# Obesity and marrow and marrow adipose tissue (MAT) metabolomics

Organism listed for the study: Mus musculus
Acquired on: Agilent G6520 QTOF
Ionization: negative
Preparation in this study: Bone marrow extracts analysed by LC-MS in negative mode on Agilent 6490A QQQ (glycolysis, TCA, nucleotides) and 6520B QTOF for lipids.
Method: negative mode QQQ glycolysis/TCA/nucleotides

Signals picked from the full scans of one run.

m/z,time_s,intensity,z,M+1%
861.400,91,7.9e2,-,-
729.345,92,2.1e3,1,39
581.277,92,1.8e3,-,-
625.297,92,1.8e3,-,-
685.317,92,1.7e3,-,-
747.348,92,1.6e3,-,-
417.324,92,1.4e3,-,-
763.355,92,1.4e3,1,42
773.368,92,1.3e3,1,58
607.310,92,1.2e3,-,-
803.370,92,1.2e3,-,-
681.334,92,1.2e3,-,-
609.289,92,1.2e3,-,-
679.336,92,1.1e3,-,-
171.139,92,9.7e2,-,-
651.306,92,9.4e2,-,-
280.986,92,8.7e2,-,-
692.313,92,8.6e2,-,-
598.282,92,8.5e2,-,-
642.303,92,8.2e2,-,-
430.975,92,8.0e2,-,-
613.273,93,2.2e3,-,-
699.342,93,1.8e3,-,-
687.316,93,1.6e3,1,43
769.369,93,1.5e3,-,-
579.288,93,1.3e3,-,-
791.376,93,1.2e3,-,-
453.192,93,1.2e3,-,-
507.248,93,1.1e3,-,-
703.330,93,9.8e2,-,-
155.073,93,8.0e2,-,-
497.221,94,2.2e3,-,-
541.248,94,2.2e3,-,-
573.254,94,1.7e3,-,-
649.304,94,1.1e3,-,-
401.205,94,8.5e2,-,-
153.868,94,8.2e2,-,-
499.229,95,1.7e3,-,-
330.977,95,8.5e2,-,-
361.189,96,7.9e2,-,-
390.131,97,1.9e3,-,-
500.248,97,1.6e3,-,-
193.058,97,1.1e3,-,-
340.040,97,9.5e2,-,-
721.338,97,8.6e2,-,-
525.248,98,1.8e3,-,-
415.180,98,1.6e3,-,-
432.265,98,1.4e3,-,-
177.043,98,1.2e3,-,-
402.998,98,1.2e3,-,-
402.145,98,1.1e3,-,-
374.147,98,1.1e3,-,-
698.354,98,1.0e3,-,-
330.088,98,9.0e2,-,-
676.342,98,8.0e2,-,-
528.276,99,1.8e3,-,-
516.274,99,1.8e3,-,-
250.048,99,1.8e3,-,-
431.192,99,1.7e3,-,-
250.983,99,1.6e3,-,-
372.139,99,1.6e3,-,-
177.040,99,1.5e3,-,-
701.344,99,1.5e3,-,-
458.222,99,1.4e3,-,-
291.100,99,1.3e3,-,-
318.067,99,1.2e3,-,-
195.033,99,1.1e3,-,-
540.254,99,9.0e2,-,-
620.308,99,8.0e2,-,-
317.096,100,2.1e3,-,-
473.251,100,2.0e3,-,-
253.021,100,1.9e3,-,-
304.065,100,1.8e3,-,-
360.143,100,1.6e3,-,-
665.334,100,1.6e3,1,53
391.126,100,1.5e3,-,-
717.350,100,1.3e3,-,-
358.159,100,1.2e3,-,-
518.275,100,1.2e3,-,-
343.109,100,1.2e3,-,-
319.093,100,1.1e3,-,-
290.070,100,1.1e3,-,-
357.000,100,1.1e3,-,-
533.276,100,1.0e3,-,-
386.151,100,9.3e2,-,-
572.301,100,9.0e2,-,-
588.302,100,8.1e2,-,-
530.304,101,2.1e3,-,-
462.268,101,2.0e3,-,-
460.230,101,1.5e3,-,-
314.909,101,1.2e3,-,-
211.934,101,1.2e3,-,-
512.256,101,1.0e3,-,-
377.099,101,8.5e2,-,-
407.281,102,2.0e3,-,-
460.242,102,1.5e3,-,-
664.336,102,1.4e3,-,-
330.977,102,1.4e3,-,-
255.824,102,1.2e3,-,-
359.112,102,1.1e3,-,-
257.822,102,9.7e2,-,-
332.920,102,9.4e2,-,-
141.019,102,8.0e2,-,-
132.870,103,1.8e3,-,-
654.321,103,1.1e3,-,-
198.957,103,9.8e2,-,-
626.298,104,1.3e3,-,-
624.309,104,1.0e3,-,-
829.403,105,2.0e3,-,-
811.399,105,1.6e3,-,-
365.148,106,1.6e3,-,-
879.416,106,1.6e3,-,-
857.412,106,1.4e3,-,-
875.411,106,1.3e3,-,-
841.408,106,1.2e3,-,-
524.249,106,1.1e3,-,-
855.417,106,1.1e3,-,-
845.405,107,2.2e3,1,43
739.364,107,2.2e3,1,61
716.345,107,2.1e3,-,-
512.237,107,1.8e3,-,-
813.400,107,1.8e3,-,-
718.354,107,1.5e3,-,-
873.423,107,1.3e3,-,-
869.427,107,1.3e3,-,-
901.437,107,1.2e3,-,-
885.442,107,1.2e3,-,-
899.441,107,8.6e2,-,-
931.453,107,8.5e2,-,-
819.385,108,2.1e3,-,-
815.395,108,1.9e3,-,-
817.393,108,1.9e3,-,-
783.386,108,1.8e3,-,-
714.351,108,1.8e3,-,-
786.386,108,1.3e3,-,-
756.372,108,1.1e3,-,-
871.430,108,1.1e3,-,-
802.387,108,1.1e3,-,-
410.174,108,1.0e3,-,-
672.330,109,1.9e3,-,-
861.411,109,1.8e3,-,-
831.399,109,1.7e3,1,64
572.271,109,1.7e3,-,-
626.308,109,1.6e3,-,-
903.436,109,1.4e3,-,-
825.406,109,1.4e3,-,-
510.237,109,1.3e3,-,-
119.026,109,1.2e3,-,-
678.341,109,1.2e3,-,-
917.447,109,1.2e3,-,-
889.429,109,1.2e3,-,-
830.407,109,1.1e3,-,-
883.438,109,1.1e3,-,-
742.362,109,1.0e3,-,-
640.318,110,2.2e3,-,-
690.327,110,2.0e3,-,-
847.406,110,1.9e3,-,-
843.414,110,1.8e3,-,-
863.410,110,1.7e3,-,-
827.409,110,1.7e3,-,-
809.396,110,1.6e3,-,-
474.251,110,1.6e3,-,-
797.392,110,1.6e3,-,-
795.392,110,1.4e3,-,-
454.201,110,1.4e3,-,-
835.401,110,1.3e3,-,-
837.400,110,1.3e3,-,-
750.349,110,1.3e3,-,-
592.305,110,1.3e3,-,-
865.422,110,1.3e3,-,-
418.231,110,1.2e3,-,-
706.347,110,1.2e3,-,-
905.442,110,1.1e3,-,-
881.422,110,1.0e3,-,-
921.446,110,1.0e3,-,-
723.353,111,2.1e3,-,-
546.259,111,2.1e3,-,-
811.410,111,1.8e3,-,-
628.299,111,1.8e3,-,-
574.263,111,1.8e3,-,-
790.376,111,1.7e3,-,-
526.251,111,1.7e3,-,-
446.222,111,1.7e3,-,-
456.203,111,1.7e3,-,-
793.389,111,1.7e3,-,-
728.358,111,1.7e3,-,-
823.400,111,1.6e3,-,-
630.298,111,1.6e3,-,-
468.228,111,1.4e3,-,-
877.423,111,1.4e3,-,-
610.303,111,1.2e3,-,-
710.357,111,1.2e3,-,-
851.412,111,9.2e2,-,-
737.368,112,2.1e3,-,-
632.291,112,2.0e3,-,-
634.301,112,2.0e3,-,-
821.384,112,1.9e3,-,-
779.365,112,1.8e3,-,-
823.385,112,1.7e3,-,-
458.219,112,1.7e3,-,-
781.374,112,1.7e3,-,-
538.254,112,1.6e3,-,-
849.408,112,1.5e3,-,-
662.328,112,1.5e3,-,-
127.076,112,1.5e3,-,-
712.351,112,1.4e3,-,-
524.258,112,1.3e3,-,-
875.427,112,1.3e3,-,-
851.422,112,1.0e3,-,-
297.138,113,2.2e3,-,-
484.224,113,2.1e3,-,-
644.307,113,2.0e3,-,-
393.272,113,1.9e3,-,-
799.385,113,1.9e3,-,-
482.223,113,1.7e3,-,-
718.344,113,1.6e3,-,-
578.281,113,1.6e3,-,-
311.146,113,1.6e3,-,-
95.052,113,1.5e3,-,-
859.416,113,1.5e3,-,-
450.235,113,1.5e3,-,-
670.324,113,1.4e3,-,-
770.383,113,1.4e3,-,-
460.233,113,1.4e3,-,-
496.231,113,1.3e3,-,-
652.325,113,1.3e3,-,-
686.336,113,1.3e3,-,-
756.380,113,1.1e3,-,-
919.444,113,9.9e2,-,-
642.312,114,1.9e3,-,-
76.971,114,1.9e3,-,-
432.228,114,1.8e3,-,-
151.077,114,1.8e3,-,-
109.065,114,1.6e3,-,-
779.374,114,1.6e3,-,-
57.036,114,1.6e3,-,-
73.031,114,1.6e3,-,-
186.975,114,1.5e3,-,-
116.908,114,1.4e3,-,-
442.192,114,1.3e3,-,-
865.415,114,1.2e3,-,-
564.295,114,1.2e3,-,-
704.339,114,1.1e3,-,-
620.289,115,2.2e3,-,-
201.112,115,2.1e3,-,-
275.148,115,2.1e3,-,-
118.905,115,1.8e3,-,-
259.151,115,1.8e3,-,-
562.274,115,1.7e3,-,-
363.165,115,1.6e3,-,-
319.170,115,1.6e3,-,-
217.110,115,1.5e3,-,-
548.281,115,1.5e3,-,-
510.248,115,1.4e3,-,-
303.168,115,1.4e3,-,-
678.329,115,1.3e3,-,-
110.999,115,1.1e3,-,-
377.193,116,2.1e3,-,-
167.073,116,2.0e3,-,-
257.137,116,2.0e3,-,-
243.131,116,2.0e3,-,-
339.151,116,1.9e3,-,-
281.139,116,1.9e3,-,-
504.249,116,1.8e3,-,-
137.096,116,1.7e3,-,-
223.135,116,1.7e3,-,-
193.088,116,1.6e3,-,-
606.315,116,1.5e3,-,-
570.275,116,1.4e3,-,-
251.129,116,1.4e3,-,-
335.154,116,1.3e3,-,-
636.320,116,1.2e3,-,-
153.057,116,1.2e3,-,-
744.359,116,1.1e3,-,-
536.257,116,1.0e3,-,-
153.093,117,2.2e3,-,-
99.046,117,1.9e3,-,-
129.058,117,1.9e3,-,-
97.067,117,1.7e3,-,-
734.345,117,1.6e3,-,-
111.081,117,1.5e3,-,-
839.381,117,1.3e3,-,-
281.249,117,1.3e3,-,-
770.392,117,1.3e3,-,-
115.042,117,1.3e3,-,-
157.123,117,1.1e3,-,-
408.198,117,1.1e3,-,-
201.078,118,2.2e3,-,-
227.127,118,1.9e3,-,-
349.173,118,1.8e3,-,-
289.130,118,1.8e3,-,-
285.146,118,1.8e3,-,-
538.261,118,1.7e3,-,-
646.306,118,1.4e3,-,-
534.266,118,1.3e3,-,-
187.098,118,1.2e3,-,-
247.120,118,1.0e3,-,-
125.061,118,9.6e2,-,-
363.171,119,1.9e3,-,-
90.987,119,1.7e3,-,-
127.041,119,1.7e3,-,-
199.101,119,1.6e3,-,-
215.095,119,1.5e3,-,-
245.137,119,1.4e3,-,-
123.081,119,1.2e3,-,-
712.363,119,1.1e3,-,-
87.010,120,2.0e3,-,-
160.843,121,1.4e3,-,-
146.027,121,1.3e3,-,-
626.299,121,9.9e2,-,-
570.259,122,1.4e3,-,-
753.367,122,1.3e3,-,-
410.170,122,1.1e3,-,-
817.383,122,1.0e3,-,-
516.228,123,2.0e3,-,-
681.323,123,1.6e3,-,-
152.885,123,1.4e3,-,-
779.351,123,1.3e3,-,-
259.923,123,9.3e2,-,-
488.226,124,2.2e3,-,-
309.109,124,1.9e3,-,-
339.127,124,1.9e3,-,-
530.245,124,1.6e3,-,-
532.234,124,1.5e3,-,-
360.145,124,1.3e3,-,-
94.926,124,1.0e3,-,-
638.308,124,8.2e2,-,-
386.155,125,2.1e3,-,-
257.821,125,1.6e3,-,-
572.260,125,1.5e3,-,-
363.141,125,1.5e3,-,-
460.197,125,1.5e3,-,-
255.825,125,1.4e3,-,-
92.929,125,1.4e3,-,-
393.277,125,1.0e3,-,-
279.097,125,7.9e2,-,-
507.237,126,1.8e3,-,-
375.163,126,1.7e3,-,-
358.155,126,1.7e3,-,-
474.210,126,1.3e3,-,-
281.094,126,1.3e3,-,-
762.344,126,8.9e2,-,-
612.277,126,8.9e2,-,-
329.926,126,8.6e2,-,-
400.154,127,1.8e3,-,-
374.146,127,1.6e3,-,-
307.103,127,1.4e3,-,-
295.114,127,1.4e3,-,-
253.085,127,1.3e3,-,-
432.181,127,1.3e3,-,-
957.972,127,1.1e3,-,-
412.137,128,1.8e3,-,-
299.108,128,1.7e3,-,-
137.893,128,1.6e3,-,-
442.183,128,1.6e3,-,-
195.047,128,1.4e3,-,-
276.052,128,9.0e2,-,-
578.249,129,2.1e3,-,-
460.192,129,1.6e3,-,-
330.102,129,1.3e3,-,-
458.190,130,1.8e3,-,-
390.146,130,1.5e3,-,-
512.247,130,1.2e3,-,-
516.219,131,2.1e3,-,-
325.022,131,1.7e3,-,-
195.049,131,1.5e3,-,-
295.118,131,1.3e3,-,-
382.142,131,1.1e3,-,-
128.036,132,2.0e3,-,-
433.188,132,1.9e3,-,-
562.251,132,1.9e3,-,-
620.287,132,1.8e3,-,-
114.935,132,1.6e3,-,-
118.930,132,1.5e3,-,-
262.063,132,9.1e2,-,-
491.218,133,2.0e3,-,-
269.084,133,1.7e3,-,-
100.934,133,1.4e3,-,-
435.194,133,1.3e3,-,-
271.099,133,1.3e3,-,-
538.251,133,9.7e2,-,-
729.358,134,2.1e3,-,-
715.346,134,2.1e3,-,-
735.343,134,2.0e3,1,43
694.320,134,1.4e3,-,-
704.324,134,1.3e3,-,-
612.292,134,1.2e3,-,-
57.036,134,1.0e3,-,-
89.025,134,8.4e2,-,-
717.343,135,2.2e3,-,-
753.353,135,2.2e3,-,-
766.351,135,2.1e3,-,-
777.364,135,2.1e3,-,-
837.392,135,2.0e3,-,-
697.333,135,1.9e3,-,-
793.367,135,1.7e3,-,-
769.360,135,1.7e3,-,-
815.380,135,1.6e3,-,-
835.395,135,1.4e3,-,-
819.396,135,1.3e3,-,-
